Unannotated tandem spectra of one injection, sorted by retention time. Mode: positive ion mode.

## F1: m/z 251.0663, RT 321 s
137.000   6%, 146.920   5%, 166.923   12%, 166.959   7%, 170.958   5%, 173.046   9%, 201.944   5%, 208.928   4%, 220.041   5%, 233.056   5%, 248.735   8%, 251.064   100%

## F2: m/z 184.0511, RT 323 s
81.066   13%, 84.958   16%, 113.961   32%, 128.059   15%, 142.984   18%, 143.958   13%, 149.010   13%, 152.026   15%, 153.975   21%, 159.971   42%, 161.098   13%, 170.041   53%, 170.097   23%, 174.973   18%, 179.046   100%, 182.050   58%, 182.102   13%, 184.053   52%

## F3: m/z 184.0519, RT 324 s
124.018   9%, 128.067   9%, 133.022   8%, 133.980   11%, 141.068   7%, 141.962   11%, 142.957   13%, 142.987   11%, 155.083   16%, 160.947   9%, 167.087   9%, 168.052   10%, 170.041   100%, 173.045   10%, 174.045   10%, 174.209   11%, 179.044   63%, 182.049   10%

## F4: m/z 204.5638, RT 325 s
115.005   27%, 128.136   30%, 128.946   45%, 158.151   33%, 159.940   29%, 170.022   34%, 170.040   41%, 179.046   66%, 180.067   47%, 181.026   27%, 182.040   33%, 184.052   65%, 185.059   29%, 191.049   44%, 192.041   100%, 195.109   29%, 200.947   27%, 202.952   32%

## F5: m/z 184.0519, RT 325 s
128.058   4%, 133.980   5%, 141.952   7%, 142.023   4%, 143.031   8%, 144.915   3%, 152.027   15%, 159.964   12%, 161.036   5%, 170.041   100%, 170.153   3%, 171.045   5%, 173.047   4%, 176.025   3%, 176.971   2%, 179.047   38%, 180.065   3%, 182.048   14%

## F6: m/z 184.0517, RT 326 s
116.969   8%, 127.053   8%, 134.035   10%, 139.052   7%, 143.026   8%, 152.028   10%, 159.967   22%, 161.013   8%, 161.034   71%, 165.032   7%, 170.041   100%, 170.149   8%, 171.084   10%, 172.970   18%, 179.043   37%, 180.049   8%, 182.046   11%, 184.054   10%

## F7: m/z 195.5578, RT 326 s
133.036   9%, 150.028   9%, 151.150   8%, 152.031   30%, 157.066   14%, 161.036   89%, 170.042   100%, 173.045   24%, 173.841   8%, 174.974   15%, 179.045   77%, 182.051   55%, 183.052   11%, 183.075   9%, 184.044   11%, 184.163   10%, 191.059   18%, 193.058   59%

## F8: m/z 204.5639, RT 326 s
109.105   21%, 128.947   12%, 138.990   17%, 142.047   15%, 143.026   12%, 149.131   13%, 152.028   21%, 152.057   15%, 160.016   22%, 161.037   15%, 161.058   12%, 172.027   52%, 182.051   27%, 184.054   13%, 192.035   100%, 193.055   44%, 199.036   24%, 202.054   12%

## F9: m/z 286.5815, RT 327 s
134.928   5%, 158.082   5%, 167.082   7%, 185.059   9%, 187.040   7%, 211.081   6%, 213.053   6%, 219.055   5%, 225.987   5%, 229.083   20%, 237.044   7%, 248.059   10%, 257.062   24%, 266.070   100%, 273.073   12%, 275.076   78%, 284.000   11%, 285.045   9%

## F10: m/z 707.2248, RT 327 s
229.086   4%, 251.066   100%, 252.069   17%, 257.064   9%, 266.068   11%, 269.077   28%, 270.079   2%, 275.074   5%, 292.093   3%, 303.051   3%, 362.098   6%, 371.105   17%, 372.103   4%, 380.109   9%, 476.137   23%, 477.141   7%, 479.147   21%, 480.146   7%

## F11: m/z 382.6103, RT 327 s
173.059   6%, 175.037   7%, 211.075   6%, 213.053   8%, 229.086   17%, 257.063   18%, 266.070   54%, 266.263   5%, 267.072   6%, 275.075   21%, 285.041   7%, 303.053   19%, 304.060   8%, 362.103   12%, 371.104   100%, 372.114   8%, 380.108   35%, 381.110   6%

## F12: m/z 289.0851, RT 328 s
161.036   3%, 175.035   4%, 183.076   5%, 211.072   7%, 229.084   17%, 251.065   6%, 257.062   23%, 266.069   62%, 266.310   4%, 267.035   3%, 267.068   7%, 269.073   4%, 275.074   100%, 276.078   10%, 278.083   4%, 284.079   4%, 285.040   6%, 287.087   4%

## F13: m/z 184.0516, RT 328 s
124.034   8%, 124.973   7%, 128.060   10%, 140.027   5%, 143.030   5%, 152.028   18%, 155.080   5%, 157.066   6%, 161.035   85%, 168.049   8%, 170.041   100%, 173.048   10%, 174.976   7%, 179.010   5%, 179.045   53%, 180.041   5%, 182.051   7%, 184.051   20%

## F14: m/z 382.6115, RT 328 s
155.085   4%, 161.035   4%, 175.039   9%, 187.037   6%, 211.075   8%, 213.056   4%, 229.083   11%, 257.063   33%, 266.070   62%, 275.075   33%, 285.038   12%, 303.053   18%, 321.064   4%, 362.101   7%, 371.104   100%, 371.327   4%, 372.106   9%, 380.105   31%

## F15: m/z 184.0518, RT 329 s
97.968   6%, 132.030   7%, 136.936   7%, 139.042   7%, 141.959   20%, 142.043   8%, 143.025   14%, 152.032   14%, 153.033   12%, 155.066   7%, 161.035   100%, 168.063   6%, 170.041   92%, 170.204   12%, 173.045   8%, 179.049   21%, 182.056   8%, 184.051   11%

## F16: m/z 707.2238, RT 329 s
229.083   2%, 251.066   100%, 252.069   18%, 266.068   6%, 269.076   34%, 270.015   2%, 270.077   4%, 275.080   2%, 292.093   3%, 362.097   2%, 371.108   7%, 372.100   2%, 380.109   3%, 476.137   12%, 477.131   2%, 479.048   1%, 479.145   28%, 480.148   9%

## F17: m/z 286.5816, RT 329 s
107.047   9%, 154.072   9%, 161.039   6%, 175.036   20%, 179.044   14%, 193.979   7%, 201.054   7%, 211.074   13%, 229.082   36%, 257.034   7%, 257.064   50%, 266.067   86%, 267.030   7%, 267.055   6%, 275.076   100%, 277.241   9%, 277.802   6%, 283.089   9%

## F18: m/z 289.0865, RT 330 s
90.975   7%, 152.054   7%, 211.071   7%, 213.049   10%, 223.045   7%, 229.089   43%, 230.931   8%, 251.043   6%, 251.068   20%, 257.059   20%, 257.238   7%, 257.761   7%, 266.071   64%, 275.075   100%, 276.070   7%, 284.078   15%, 285.040   9%, 287.078   16%

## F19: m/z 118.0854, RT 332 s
95.029   12%, 102.012   7%, 118.084   100%

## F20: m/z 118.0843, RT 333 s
97.005   6%, 116.047   8%, 118.086   100%

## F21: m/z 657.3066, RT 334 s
187.094   3%, 227.088   11%, 245.139   3%, 246.141   2%, 267.122   2%, 268.123   2%, 303.165   2%, 359.107   2%, 413.175   12%, 414.184   2%, 453.209   4%, 454.151   2%, 454.207   4%, 505.807   2%, 510.862   2%, 568.710   2%, 600.720   2%, 657.310   100%

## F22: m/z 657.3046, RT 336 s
187.108   2%, 227.088   4%, 245.140   5%, 267.122   2%, 307.260   1%, 359.109   1%, 413.180   19%, 414.183   3%, 415.171   2%, 439.880   2%, 453.207   9%, 454.202   3%, 498.476   1%, 514.667   1%, 544.392   1%, 592.728   2%, 620.315   1%, 657.309   100%

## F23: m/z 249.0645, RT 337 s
80.946   41%, 159.021   46%, 166.967   38%, 170.965   39%, 174.904   52%, 188.022   57%, 190.016   71%, 197.015   43%, 204.017   44%, 205.003   43%, 221.178   43%, 226.051   43%, 228.046   56%, 229.022   84%, 235.057   72%, 237.034   44%, 238.035   100%, 247.062   35%

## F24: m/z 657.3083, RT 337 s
109.031   2%, 169.041   2%, 187.095   3%, 227.087   6%, 242.048   1%, 245.140   6%, 267.105   1%, 413.178   17%, 414.171   2%, 453.201   6%, 454.201   3%, 483.816   2%, 530.015   2%, 599.269   3%, 647.100   2%, 654.320   1%, 654.379   2%, 657.312   100%

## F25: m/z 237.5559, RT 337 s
153.019   60%, 160.984   27%, 182.009   35%, 183.024   39%, 197.026   100%, 211.024   32%, 213.917   24%, 217.947   46%, 219.031   44%, 219.183   46%, 220.976   38%, 226.047   81%, 226.214   32%, 227.070   29%, 228.045   66%, 230.038   56%, 230.828   27%, 235.035   86%

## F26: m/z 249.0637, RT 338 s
119.085   43%, 130.968   49%, 168.973   38%, 172.051   38%, 173.963   45%, 174.021   38%, 211.029   34%, 218.034   55%, 219.020   43%, 222.148   46%, 228.041   46%, 234.045   48%, 237.292   45%, 238.053   89%, 239.050   46%, 243.049   100%, 245.048   54%, 245.122   35%

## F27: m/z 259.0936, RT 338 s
165.019   7%, 189.055   7%, 200.923   10%, 202.027   8%, 205.044   10%, 217.050   11%, 228.084   7%, 229.048   16%, 234.936   18%, 236.055   7%, 236.941   10%, 238.061   14%, 244.275   8%, 244.935   10%, 246.047   12%, 249.068   13%, 252.947   27%, 259.096   100%

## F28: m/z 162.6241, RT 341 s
96.992   66%, 107.082   60%, 145.076   63%, 147.092   49%, 151.979   80%, 157.082   100%

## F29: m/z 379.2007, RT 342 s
148.075   6%, 175.080   6%, 177.058   13%, 221.069   5%, 225.092   5%, 231.083   8%, 241.131   9%, 311.044   5%, 324.828   5%, 327.950   6%, 346.870   5%, 347.103   6%, 348.428   6%, 350.162   10%, 351.169   6%, 360.854   5%, 377.226   7%, 379.200   100%

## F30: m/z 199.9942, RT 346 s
106.992   15%, 122.021   15%, 143.086   13%, 153.968   18%, 155.048   13%, 158.966   33%, 159.969   13%, 160.022   15%, 169.036   16%, 175.999   11%, 176.015   18%, 176.977   41%, 180.919   11%, 185.047   65%, 192.982   16%, 194.052   100%, 196.768   13%, 197.058   29%

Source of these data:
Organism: Citrus sinensis
Acquired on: maXis 4G
Study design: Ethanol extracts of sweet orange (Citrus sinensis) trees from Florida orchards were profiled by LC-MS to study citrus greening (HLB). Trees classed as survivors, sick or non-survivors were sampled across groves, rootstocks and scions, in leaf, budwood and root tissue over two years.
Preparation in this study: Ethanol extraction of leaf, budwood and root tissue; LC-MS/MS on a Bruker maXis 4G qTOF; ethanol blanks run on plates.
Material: Leaf
Genotype: rootstock Cleopatra Mandarin
Disease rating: 3
Strain: Temple scion
Setting: orchard grove
Extract: ethanol
Dataset: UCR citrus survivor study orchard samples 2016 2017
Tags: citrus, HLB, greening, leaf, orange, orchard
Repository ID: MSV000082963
